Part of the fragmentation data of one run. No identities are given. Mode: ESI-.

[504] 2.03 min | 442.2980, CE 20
111.0692	144
116.1227	159
121.1515	333
136.0765	151
163.0441	159
164.0428	295
168.1386	144
180.0682	999
181.0660	295
276.9654	136
289.1271	220
290.2612	439
336.2544	151
398.3212	515
399.3094	151
400.2960	424
442.2919	242

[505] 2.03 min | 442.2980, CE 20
107.0499	188
110.0821	73
154.0627	64
163.0379	95
163.0547	32
164.0427	70
179.0981	38
180.0647	999
181.0694	70
182.0705	73
192.0093	98
312.7379	34
380.2967	75
398.3221	37
399.3109	44
401.3165	37

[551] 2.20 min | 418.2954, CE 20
106.0413	295
107.0480	295
115.9185	92
119.0454	77
120.0484	138
134.0587	88
136.0655	84
163.0390	694
164.0412	100
180.0615	999
180.0713	844
181.0745	77
254.2325	153
254.2536	356
255.2723	96
266.2484	103
301.8064	77
374.2651	69
374.3069	705

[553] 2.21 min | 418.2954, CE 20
106.0498	59
107.0444	92
119.0408	104
119.0558	173
138.9212	48
162.0513	42
180.0672	999
180.1535	40
181.0632	64
181.0777	125
208.0423	97
254.2567	178
255.2478	42
314.8481	53
374.2964	108
375.3237	57

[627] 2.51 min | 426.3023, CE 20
103.0568	221
147.0431	592
164.0706	999
165.0757	151
165.0891	47
187.9211	40
290.2413	56
290.2737	38
380.3032	34
426.3077	193

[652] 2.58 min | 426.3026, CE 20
103.0558	104
147.0450	581
148.0480	89
151.1217	34
164.0726	999
165.0769	222
290.2486	37
383.3113	38

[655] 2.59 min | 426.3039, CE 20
103.0574	134
103.1087	66
104.0632	31
147.0399	82
147.0481	184
148.0492	42
164.0713	999
165.0778	180
166.0726	59
278.2396	114
380.3415	31
381.1800	180
410.0973	39
426.3093	362

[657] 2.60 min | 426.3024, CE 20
103.0533	184
147.0423	470
164.0705	999
165.0681	182
208.9449	48
231.8362	53
278.2602	53
290.2474	59
426.3074	272

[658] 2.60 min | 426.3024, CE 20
103.0651	76
147.0458	383
164.0740	999
165.0714	33
241.0461	44
269.9171	40
285.9305	38
290.2429	172
381.2947	42
426.3042	378

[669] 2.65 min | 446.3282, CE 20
111.9045	32
119.0483	134
136.0838	122
163.0426	513
164.0456	66
180.0651	999
181.0708	223
269.8397	40
282.2761	107
295.2928	34
372.9631	45
402.3398	119
403.3511	174
446.3263	111

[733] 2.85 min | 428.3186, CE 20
103.0582	49
104.0636	49
147.0464	519
149.0593	56
152.9971	114
164.0739	999
164.1806	125
165.0502	40
165.0782	91
168.9490	65
265.8660	40
280.2554	89
355.2935	42

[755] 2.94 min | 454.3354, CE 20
147.0399	279
147.0563	93
164.0712	999
165.0758	55
306.2882	118
318.2807	42
454.3297	310

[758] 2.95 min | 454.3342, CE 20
99.9231	70
103.0507	39
147.0424	931
164.0695	999
165.0728	137
166.0835	37
183.8572	39
306.2731	37
306.2960	70
318.2749	142
332.2960	49
454.3381	427

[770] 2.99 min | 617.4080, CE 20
149.0143	539
167.8857	360
168.9007	999
241.9075	519
346.8178	360
375.3455	519
452.9034	460

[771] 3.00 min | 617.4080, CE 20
307.0258	999
374.1091	899

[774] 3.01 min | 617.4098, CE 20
161.0447	229
225.5722	614
225.6565	999
492.0112	361

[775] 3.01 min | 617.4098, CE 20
101.5955	922
415.2098	999
556.0630	692

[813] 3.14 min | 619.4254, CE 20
113.0212	999

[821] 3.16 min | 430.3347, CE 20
103.0574	34
147.0459	313
148.0459	34
164.0741	999
164.8521	62
165.0776	58
282.2860	167
308.3016	39
430.3358	429

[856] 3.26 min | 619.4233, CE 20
619.3054	999

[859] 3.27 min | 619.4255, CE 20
144.5265	999

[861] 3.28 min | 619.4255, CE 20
378.1151	999

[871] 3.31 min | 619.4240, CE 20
161.3670	999

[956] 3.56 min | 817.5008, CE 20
134.9780	10
148.9937	17
152.9821	11
164.9880	46
165.9882	12
207.0050	10
225.0055	162
225.9993	12
226.0109	31
227.0058	21
255.2263	12
537.2808	18
538.2758	26
540.2875	18
559.2623	32
560.2580	65
561.2325	10
815.4958	309
817.5020	999

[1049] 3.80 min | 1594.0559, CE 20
277.2199	499
513.3093	84
513.3575	46
514.3171	122
773.4351	37
773.5198	348
819.5299	999
820.5367	464
1161.0341	36
1492.8013	45
1548.0176	47
1573.6530	34

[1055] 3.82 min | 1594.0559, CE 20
253.0927	41
277.2250	487
278.2255	33
513.3111	211
514.3057	35
514.3347	36
566.0186	41
773.5129	260
774.5607	47
819.5370	999
819.6494	44
820.5447	319

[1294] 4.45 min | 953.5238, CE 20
481.1601	16
482.1640	20
495.1531	19
497.1877	22
540.1700	189
541.1725	186
542.1702	89
543.1651	22
551.1973	20
552.2006	33
553.1828	48
554.1854	154
555.1914	473
556.1967	451
557.1940	223
558.1937	67
568.1849	28
597.1855	16
598.1727	17
626.2061	77
627.2133	131
628.2145	87
629.2238	69
630.2196	20
905.5112	42
906.5060	148
907.5193	115
908.5352	34
909.5237	26
951.5182	512
953.5200	999

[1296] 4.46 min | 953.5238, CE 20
497.1782	18
540.1698	162
541.1746	171
542.1704	96
543.1675	18
551.1942	20
552.2010	18
553.1864	61
554.1836	145
555.1904	465
556.1945	340
557.1942	195
558.1993	65
568.2022	21
596.1936	17
626.2088	69
627.2121	141
628.2172	104
629.2234	51
630.2266	23
905.5020	54
906.5159	132
907.5183	85
908.5291	46
909.5358	21
951.5211	530
953.5234	999

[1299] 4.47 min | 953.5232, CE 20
498.1859	17
540.1659	164
541.1709	164
542.1746	78
543.1707	29
550.1929	17
551.1861	25
552.2023	22
553.1822	43
554.1823	138
555.1900	418
556.1932	343
557.1930	221
558.1946	46
626.2098	57
627.2121	130
628.2103	96
629.2147	53
630.2135	18
905.5151	39
906.5168	115
907.5187	72
908.5211	55
909.5254	21
951.5178	525
953.5210	999

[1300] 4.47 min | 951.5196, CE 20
497.1862	16
540.1694	171
541.1740	85
542.1705	29
551.1971	18
553.1776	27
554.1859	120
555.1920	355
556.1944	170
557.1960	59
596.1971	13
626.2066	78
627.2128	80
628.2154	52
629.2207	15
905.5171	88
906.5179	59
907.5189	47
908.5292	14
951.5190	999

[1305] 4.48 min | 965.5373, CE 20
482.1566	38
496.1782	22
497.1790	72
498.1743	18
498.1974	12
540.1467	43
540.1822	57
541.1675	39
541.1981	38
542.1726	23
551.1864	17
554.1810	151
555.1932	324
556.1927	156
557.1978	45
568.2008	13
570.2093	11
609.2012	10
626.2002	71
627.2110	92
628.1986	38
628.2326	38
629.2127	16
654.1846	19
753.2379	14
875.4567	22
905.5214	54
906.5183	66
965.5313	999

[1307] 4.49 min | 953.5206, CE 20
495.1652	16
497.1839	21
498.1900	17
540.1682	179
541.1736	167
542.1714	104
543.1740	23
551.1959	27
552.1955	37
553.1841	49
554.1844	134
555.1896	424
556.1932	409
557.1956	206
558.1990	50
569.2018	25
597.2030	16
626.2082	71
627.2088	123
628.2145	115
629.2126	54
630.2203	19
905.5103	51
906.5159	123
907.5177	90
908.5255	55
909.5318	19
951.5198	515
953.5237	999

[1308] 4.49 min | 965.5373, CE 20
484.1531	15
497.1868	39
498.1902	19
524.1902	14
535.1757	14
540.1727	168
541.1733	94
542.1768	64
551.1847	34
553.1909	23
554.1921	115
555.1979	401
556.1981	205
557.2091	35
568.2105	18
569.1656	16
569.2061	13
583.2287	18
626.2069	67
627.1978	43
627.2268	19
628.2024	12
905.4975	53
906.5240	71
907.5180	47
965.5363	999

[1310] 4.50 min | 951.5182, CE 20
497.1801	14
540.1691	175
541.1702	78
542.1743	34
550.1926	13
551.1959	20
552.2019	13
553.1786	37
554.1843	134
555.1908	408
556.1931	188
557.1946	71
626.2066	84
627.2104	89
628.2164	55
629.2251	15
905.5122	94
906.5172	69
907.5171	53
908.5266	18
951.5168	999

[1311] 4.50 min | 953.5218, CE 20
497.1831	20
498.1852	19
540.1680	181
541.1714	176
542.1676	105
543.1703	24
551.1979	23
552.2000	17
553.1823	48
554.1848	155
555.1913	447
556.1931	430
557.1923	211
558.1946	55
596.1926	25
626.2075	73
627.2095	124
628.2132	121
629.2160	61
905.5114	56
906.5167	136
907.5170	100
908.5245	57
909.5236	22
951.5193	569
953.5228	999

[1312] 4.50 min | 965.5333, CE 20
345.2943	8
481.1549	11
482.1715	25
497.1853	36
498.1852	24
540.1675	137
541.1769	24
542.1710	11
552.2101	13
553.1846	45
554.1813	149
555.1839	255
555.5886	8
556.1880	118
557.1955	67
568.1836	9
602.5848	21
604.3160	10
609.1594	22
609.2211	17
610.2000	14
626.1377	24
626.2003	84
627.2122	46
669.2211	12
700.1551	29
905.5092	44
906.4984	12
906.5440	26
907.5369	18
965.5358	999

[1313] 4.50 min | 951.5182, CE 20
497.1838	13
540.1689	178
541.1711	76
542.1687	32
550.1906	12
551.1919	14
552.2004	11
553.1789	34
554.1840	127
555.1915	360
556.1943	171
557.1931	63
569.2006	11
596.1906	16
626.2043	84
627.2114	86
628.2140	56
629.2224	18
905.5122	92
906.5195	72
907.5175	46
908.5272	15
951.5179	999

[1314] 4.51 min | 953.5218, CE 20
482.1619	19
497.1822	19
498.1892	17
540.1677	179
541.1713	163
542.1702	97
543.1758	24
551.1962	33
552.1965	25
553.1830	51
554.1837	141
555.1896	455
556.1921	398
557.1929	219
558.1946	64
596.1854	17
626.2067	73
627.2101	132
628.2128	113
629.2112	53
630.2205	18
905.5141	50
906.5159	132
907.5151	101
908.5201	55
909.5241	22
951.5175	573
953.5215	999

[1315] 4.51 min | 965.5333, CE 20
482.1665	27
483.1762	30
497.1869	17
498.1876	47
523.1763	16
540.1702	246
541.1606	92
541.6259	33
542.1733	23
550.1835	21
551.1918	29
553.1785	24
554.1699	134
554.1983	93
555.1930	451
556.2005	112
569.2191	25
570.1870	14
577.1558	29
613.2050	14
626.1812	25
626.2145	31
627.2107	56
628.2178	34
769.1778	16
892.4565	14
905.4860	103
906.5231	110
907.4701	14
965.5331	999

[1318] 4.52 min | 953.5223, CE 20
497.1734	25
498.1897	21
540.1711	154
541.1718	175
542.1715	102
543.1727	32
551.1965	27
552.2000	21
553.1832	43
554.1829	147
555.1900	427
556.1937	388
557.1931	211
558.1970	52
568.2123	16
596.1913	18
626.2081	70
627.2123	117
628.2119	98
629.2164	59
630.2217	17
905.5149	60
906.5147	133
907.5220	96
908.5225	41
909.5226	20
951.5187	536
953.5204	999

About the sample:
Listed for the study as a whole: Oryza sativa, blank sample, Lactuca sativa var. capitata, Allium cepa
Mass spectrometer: Waters Xevo G2 Q-Tof
Sample: organism: Lagenaria siceraria; growth med: soil (promix and vermiculite); tissue: leaf, stem
Project: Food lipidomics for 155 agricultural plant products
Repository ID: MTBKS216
